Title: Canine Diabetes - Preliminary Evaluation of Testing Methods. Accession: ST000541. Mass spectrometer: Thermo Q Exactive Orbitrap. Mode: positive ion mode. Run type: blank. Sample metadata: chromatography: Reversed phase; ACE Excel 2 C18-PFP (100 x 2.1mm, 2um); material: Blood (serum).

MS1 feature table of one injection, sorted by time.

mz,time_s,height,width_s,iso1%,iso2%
92.5032,788,2.2e5,5,-,-
484.3837,788,1.3e5,3,-,-
314.2376,788,9.0e4,5,-,-
84.0637,788,4.7e5,9,-,-
291.2521,788,2.8e5,6,19,-
111.5187,789,5.8e5,80,-,-
313.2341,789,4.6e5,5,-,-
99.0138,789,1.9e5,13,-,-
70.9910,789,1.4e5,7,-,-
88.5089,789,1.2e5,6,-,-
98.9841,789,9.8e4,39,-,-
89.0081,789,6.2e5,3,-,-
91.0084,789,2.5e5,3,-,-
116.5240,789,3.3e5,101,-,-
82.0221,790,1.9e5,17,-,-
228.2680,790,6.8e5,7,17,-
89.0081,791,6.1e5,2,-,-
91.0082,791,2.5e5,1,-,-
92.5032,791,2.4e5,6,-,-
70.0125,791,1.9e5,3,-,-
102.0061,791,1.1e5,4,-,-
88.5089,791,1.2e5,4,-,-
440.3575,791,2.0e5,3,-,-
111.0508,792,2.3e5,14,-,-
91.0081,792,2.2e5,1,-,-
269.2082,792,2.1e5,6,-,-
247.2260,793,1.2e5,5,-,-
89.0081,793,5.9e5,2,-,-
199.1689,793,4.1e5,3,12,-
90.0085,793,1.0e5,9,-,-
156.9903,793,4.0e5,284,-,-
91.0084,793,2.4e5,2,-,-
89.0081,794,5.5e5,1,-,-
396.3312,794,2.6e5,3,29,-
115.0753,794,9.8e4,6,-,-
112.0493,794,9.3e4,3,-,-
91.0084,794,2.9e5,3,-,-
70.9910,794,1.3e5,3,-,-
401.2865,794,1.1e5,3,-,-
207.5009,794,1.0e5,20,37,-
89.0081,795,5.8e5,1,-,-
109.0418,795,9.8e4,2,-,-
92.0064,795,1.0e5,5,-,-
255.2311,796,1.1e5,2,-,-
89.0081,796,5.7e5,2,-,-
70.0125,796,1.6e5,5,-,-
102.0634,796,9.6e4,5,-,-
259.1898,797,1.0e5,2,-,-
357.2605,797,1.5e5,4,-,-
335.2781,797,1.3e5,3,21,-
111.0540,797,1.3e5,1,-,-
352.3049,797,3.3e5,3,23,-
70.9910,798,1.6e5,5,-,-
111.1422,798,1.1e5,1,-,-
110.8969,798,8.8e4,2,-,-
70.0125,799,1.7e5,12,-,-
91.0084,799,2.6e5,6,-,-
77.9985,800,1.2e5,56,-,-
313.2343,800,2.5e5,5,23,-
311.1255,800,1.2e5,2,-,-
92.5032,800,2.5e5,8,-,-
167.9982,800,2.0e5,102,-,-
99.0138,800,1.6e5,3,-,-
221.1166,800,8.9e4,3,-,-
89.0081,800,6.3e5,3,-,-
383.1667,800,1.8e5,3,20,-
88.5089,800,1.1e5,7,-,-
308.2788,800,3.2e5,4,18,-
291.2522,800,2.0e5,4,19,-
92.0063,801,9.0e4,3,-,-
110.9890,801,2.6e5,7,-,-
111.9859,801,1.0e5,6,-,-
89.0081,801,6.3e5,1,-,-
267.1713,801,2.8e5,2,15,-
111.0538,801,1.8e5,1,-,-
112.0482,802,9.7e4,7,-,-
89.0081,803,6.2e5,1,-,-
92.0061,803,9.9e4,1,-,-
88.5089,803,9.5e4,1,-,-
258.2785,803,2.0e5,3,-,-
149.0595,803,1.4e5,2,-,-
398.7611,803,1.2e5,47,-,-
423.7688,803,1.0e5,10,-,-
200.2004,803,1.7e5,2,-,-
115.9640,803,8.9e4,97,-,-
91.5020,803,1.6e5,106,-,-
178.9903,803,9.5e4,72,-,-
92.0062,804,1.1e5,3,-,-
91.0083,804,2.8e5,1,-,-
84.0637,804,4.8e5,10,-,-
112.0505,804,1.1e5,2,-,-
78.9987,804,9.5e4,17,-,-
90.0085,804,1.1e5,18,-,-
195.9930,805,6.7e5,139,-,-
91.0054,805,1.0e5,2,-,-
111.5188,805,5.8e5,4,-,-
104.1067,805,1.0e5,20,-,-
102.0655,805,8.7e4,2,-,-
396.3311,806,2.2e5,3,24,-
193.5035,806,2.0e5,77,-,-
269.2083,806,1.7e5,5,-,-
92.5031,806,2.2e5,3,-,-
70.9910,806,1.6e5,10,-,-
130.5330,806,1.3e5,96,-,-
92.0063,806,1.2e5,3,-,-
247.2260,806,9.1e4,5,-,-
89.0081,807,6.3e5,2,-,-
85.0760,807,6.0e5,1,-,-
111.0547,807,8.8e4,5,-,-
91.0084,807,2.6e5,4,-,-
119.0134,807,1.9e5,94,-,-
394.3283,807,9.7e4,2,-,-
202.5088,807,1.1e5,48,-,-
372.3461,807,9.1e4,2,-,-
110.9895,807,2.6e5,3,-,-
89.0081,808,6.9e5,2,-,-
82.0221,808,1.4e5,10,-,-
85.0760,808,1.8e5,1,-,-
211.1687,809,1.2e5,5,-,-
125.5294,809,1.8e5,98,-,-
355.2237,809,1.1e5,2,-,-
92.0062,809,9.9e4,2,-,-
357.2601,809,5.8e5,2,18,-
111.9867,809,1.0e5,16,-,-
249.1840,810,1.2e5,3,-,-
335.2781,810,5.0e5,3,19,-
89.0081,810,6.5e5,2,-,-
97.5144,811,2.1e5,7,-,-
196.4934,811,1.1e5,46,-,-
91.0083,811,3.0e5,3,-,-
110.9901,811,2.6e5,2,-,-
149.0230,812,4.8e5,2,11,-
167.0334,812,3.9e5,2,10,-
282.2784,812,1.7e5,2,22,-
89.0081,812,6.4e5,2,-,-
322.2713,812,1.3e5,2,-,-
149.9878,812,1.1e5,74,-,-
300.2891,812,1.0e5,2,-,-
91.0083,812,2.9e5,1,-,-
336.3099,813,9.3e4,3,-,-
174.9566,813,1.2e5,144,-,-
337.1036,813,4.2e5,2,16,-
225.1482,813,1.3e5,3,-,-
223.9878,814,4.9e5,179,-,-
149.0594,814,1.5e5,3,-,-
111.0540,814,1.3e5,2,-,-
89.0081,814,6.3e5,3,-,-
84.0637,814,4.9e5,8,-,-
92.5031,814,2.5e5,7,-,-
131.0222,814,1.5e5,69,-,-
113.0704,814,1.5e5,1,-,-
229.1430,814,9.9e4,2,-,-
108.0228,814,1.9e5,74,-,-
70.9910,814,1.6e5,3,-,-
158.9858,814,1.5e5,158,-,-
114.5161,814,1.3e5,53,-,-
82.0221,815,1.5e5,11,-,-
181.1583,815,1.4e5,3,-,-
112.0501,815,1.2e5,2,-,-
153.9930,815,9.7e4,125,-,-
91.0083,815,3.0e5,3,-,-
239.6152,815,9.7e4,3,-,-
111.9850,815,9.5e4,3,-,-
199.1688,815,6.7e5,3,13,-
444.3076,815,5.6e5,2,23,-
248.6012,815,1.2e5,2,36,-
819.4739,815,9.0e4,1,-,-
430.2922,815,2.0e5,2,26,-
457.3029,815,1.7e5,2,24,-
499.3134,815,9.9e4,2,-,-
269.1146,815,1.2e5,2,-,-
271.2262,816,1.0e5,3,-,-
92.0062,816,9.3e4,5,-,-
97.5144,816,2.2e5,49,-,-
84.0637,817,4.8e5,7,-,-
92.5031,817,2.3e5,6,-,-
88.5089,817,9.7e4,5,-,-
91.0083,817,2.6e5,2,-,-
70.9910,817,1.6e5,4,-,-
89.0081,817,5.9e5,2,-,-
269.2080,817,5.3e5,3,16,-
111.0541,817,1.4e5,1,-,-
247.2260,818,3.8e5,2,18,-
264.2526,818,1.0e5,2,-,-
89.0081,819,6.6e5,2,-,-
94.0450,820,4.1e5,1,-,-
282.9095,820,1.2e5,86,-,-
92.0061,820,1.1e5,2,-,-
89.0081,820,6.9e5,1,-,-
110.9896,821,2.7e5,15,-,-
322.2712,821,1.2e5,2,-,-
91.0083,821,2.7e5,2,-,-
282.2782,821,1.5e5,3,-,-
240.2313,821,1.3e5,23,-,-
94.0451,821,4.4e5,6,-,-
92.5032,821,2.3e5,2,-,-
184.4851,821,1.3e5,79,-,-
92.0064,821,9.7e4,1,-,-
91.0081,822,2.9e5,1,-,-
211.2052,823,1.2e5,6,-,-
92.0060,823,9.1e4,1,-,-
92.0061,823,1.0e5,1,-,-
101.5087,824,1.7e5,48,-,-
78.9987,824,1.2e5,31,-,-
92.5032,824,2.8e5,13,-,-
91.0083,824,2.8e5,3,-,-
84.0637,825,4.7e5,7,-,-
70.9910,825,1.6e5,5,-,-
89.0081,825,6.3e5,1,-,-
92.0064,825,1.2e5,3,-,-
297.2417,825,8.7e4,4,-,-
119.0254,826,1.6e5,122,-,-
88.5089,826,1.0e5,20,-,-
316.3202,826,1.7e5,3,-,-
91.0054,826,1.4e5,2,-,-
91.0083,827,2.7e5,2,-,-
251.0694,827,2.1e5,2,20,-
347.1243,827,1.9e5,2,-,-
325.1423,827,1.2e5,2,-,-
279.1009,827,5.1e5,2,21,-
111.9861,827,1.0e5,16,-,-
70.9909,827,1.4e5,1,-,-
92.0064,827,9.7e4,2,-,-
267.1946,827,8.8e4,2,-,-
130.0348,827,9.2e4,18,-,-
91.0083,828,2.8e5,1,-,-
82.0221,828,9.3e4,3,-,-
92.0063,829,1.0e5,1,-,-
204.1379,829,6.1e5,2,15,-
94.0451,829,4.2e5,5,-,-
91.0083,829,3.0e5,4,-,-
111.0529,830,2.3e5,2,-,-
77.9986,830,1.0e5,37,-,-
137.0373,830,9.5e4,3,-,-
113.0704,830,1.4e5,1,-,-
90.0084,830,9.6e4,1,-,-
113.5180,830,4.5e5,202,-,-
89.0081,831,6.5e5,2,-,-
98.5150,831,1.1e5,2,-,-
92.0062,831,1.1e5,2,-,-
205.0967,831,1.0e5,2,-,-
249.0862,831,1.5e5,2,-,-
74.0600,832,4.8e5,18,-,-
92.0060,832,8.9e4,1,-,-
89.0081,832,6.7e5,1,-,-
181.9879,832,4.4e5,247,-,-
82.0221,832,9.5e4,4,-,-
92.0058,832,1.0e5,2,-,-
445.2551,833,3.3e5,2,27,-
405.2625,833,2.1e5,2,20,-
371.1002,833,1.3e5,3,-,-
297.0818,833,8.9e4,3,-,-
389.1107,833,4.4e5,2,35,19
411.0927,833,4.1e5,3,34,24
406.1374,833,1.1e5,2,34,-
111.0533,834,2.1e5,1,-,-
111.9880,834,9.2e4,2,-,-
89.0081,834,6.6e5,2,12,-
209.1531,834,5.6e5,3,13,-
91.0084,835,3.4e5,4,-,-
89.0081,835,6.8e5,1,-,-
85.0760,835,4.5e5,1,-,-
91.0274,835,1.0e5,2,-,-
94.0451,836,3.9e5,23,-,-
327.2495,836,1.2e5,3,-,-
322.2942,837,1.4e5,3,-,-
92.0063,837,1.1e5,5,-,-
92.5031,837,2.7e5,3,-,-
82.0221,837,9.3e4,4,-,-
255.2311,837,9.7e4,3,-,-
110.9896,837,2.9e5,28,-,-
429.3718,838,1.6e5,83,-,-
98.5150,838,1.1e5,3,-,-
91.0274,838,1.0e5,2,-,-
225.2207,838,1.0e5,6,-,-
430.3774,838,1.1e5,58,-,-
702.2130,838,9.1e4,17,-,-
89.0081,838,6.8e5,4,-,-
325.1425,839,1.1e5,2,-,-
70.9910,839,1.8e5,10,-,-
85.0760,839,3.3e5,2,-,-
97.0760,840,3.0e5,38,-,-
110.9878,840,2.4e5,6,-,-
135.0661,840,8.7e4,4,-,-
111.0536,840,1.8e5,2,-,-
316.3203,840,1.3e5,3,-,-
92.0064,841,9.1e4,3,-,-
108.0228,841,1.7e5,31,-,-
70.9910,842,1.6e5,2,-,-
103.0864,842,1.5e5,2,-,-
109.0226,842,7.0e5,5,-,-
92.5032,842,3.1e5,8,-,-
113.0705,842,1.9e5,3,-,-
92.0063,842,1.3e5,3,-,-
140.0816,842,1.2e5,1,-,-
111.9871,842,1.2e5,57,-,-
410.3469,843,1.6e5,3,26,-
70.9910,843,1.5e5,1,-,-
97.0760,843,2.6e5,1,-,-
89.0081,843,5.8e5,1,-,-
85.0760,844,3.8e5,1,-,-
78.9987,844,9.2e4,9,-,-
89.0081,845,5.7e5,1,-,-
111.0537,845,1.8e5,4,-,-
84.0576,846,9.0e4,2,-,-
261.2419,846,1.2e5,2,-,-
89.0081,846,6.3e5,2,-,-
70.9910,846,1.7e5,7,-,-
109.0226,847,6.2e5,3,-,-
366.3206,847,4.9e5,3,19,-
283.2240,847,1.3e5,3,-,-
295.2264,847,9.5e4,3,-,-
349.2939,847,1.8e5,3,26,-
249.1843,847,4.7e5,2,-,-
371.2758,847,2.2e5,2,-,-
128.1181,847,1.3e5,1,-,-
85.0760,848,4.8e5,1,-,-
91.0275,848,1.1e5,8,-,-
363.2189,848,3.8e5,2,20,-
385.2004,848,8.7e4,2,-,-
92.0063,849,1.0e5,3,-,-
109.0226,849,6.3e5,4,-,-
84.0576,849,1.1e5,2,-,-
91.0084,849,3.1e5,4,-,-
103.0864,849,2.7e5,1,-,-
113.0705,849,2.1e5,2,-,-
128.0818,849,1.0e5,1,-,-
89.0081,849,6.6e5,2,-,-
128.1181,849,1.4e5,1,-,-
126.1025,849,1.2e5,1,-,-
78.9987,850,1.1e5,34,-,-
92.5032,850,2.8e5,2,-,-
92.0058,850,8.7e4,3,-,-
300.2889,850,1.8e5,4,18,-
219.6064,850,1.0e5,2,-,-
327.2497,851,4.1e5,2,20,-
305.2677,851,3.1e5,3,20,-
318.0625,851,1.5e5,2,-,-
255.2311,851,1.2e5,3,-,-
322.2942,851,5.7e5,3,21,-
85.0760,851,5.1e5,1,-,-
322.2369,851,2.6e5,3,23,-
161.0957,851,1.7e5,2,-,-
228.5925,851,1.3e5,2,24,-
203.1061,851,4.0e5,2,17,-
208.0795,851,1.5e5,2,27,-
308.2211,851,1.4e5,2,-,-
109.0226,851,5.7e5,2,-,-
213.1843,852,1.9e5,4,18,-
89.0081,853,5.9e5,3,-,-
88.5089,853,9.8e4,4,-,-
92.0061,853,9.7e4,3,-,-
74.0601,853,4.6e5,22,-,-
228.2680,853,2.4e5,4,17,-
109.0226,854,5.7e5,7,-,-
113.0705,854,2.5e5,1,-,-
140.0817,854,1.5e5,1,-,-
92.5032,854,2.6e5,8,-,-
283.2624,854,2.2e5,2,-,-
89.0081,854,6.2e5,4,-,-
85.0760,855,4.2e5,1,-,-
92.0063,855,9.6e4,1,-,-
81.0448,856,1.5e5,65,-,-
110.9893,856,2.9e5,12,-,-
283.2238,856,2.1e5,3,21,-
139.0750,856,1.3e5,2,-,-
274.2156,856,8.8e4,2,-,-
251.1999,857,4.3e5,2,17,-
261.2418,857,2.7e5,2,15,-
110.8968,857,1.1e5,2,-,-
111.1420,857,1.4e5,3,-,-
219.1738,857,5.4e5,2,16,-
92.0063,857,1.3e5,5,-,-
502.3728,857,1.2e5,4,35,-
110.8992,857,9.8e4,2,-,-
112.0481,858,1.2e5,72,-,-
84.0576,858,9.1e4,2,-,-
295.2259,858,9.1e4,2,-,-
91.0084,858,3.1e5,7,-,-
89.0081,858,6.6e5,2,-,-
328.3201,858,1.1e5,2,-,-
98.5150,859,1.0e5,12,-,-
269.2467,859,2.4e5,2,25,-
119.0894,859,1.1e5,71,-,-
126.1025,859,1.9e5,3,-,-
140.0817,859,1.6e5,2,-,-
291.2288,859,9.1e4,2,-,-
283.2623,860,1.4e5,3,-,-
85.0760,860,7.3e5,1,-,-
111.9847,860,9.8e4,15,-,-
81.5204,860,7.1e5,3,-,-
74.0600,861,4.4e5,2,-,-
84.0576,861,9.3e4,4,-,-
109.0225,861,5.2e5,1,-,-
89.0080,861,6.1e5,1,-,-
458.3467,861,1.8e5,4,-,-
88.5089,861,9.5e4,8,-,-
463.3024,861,9.0e4,4,-,-
92.5031,862,2.7e5,4,-,-
92.0063,862,1.1e5,4,-,-
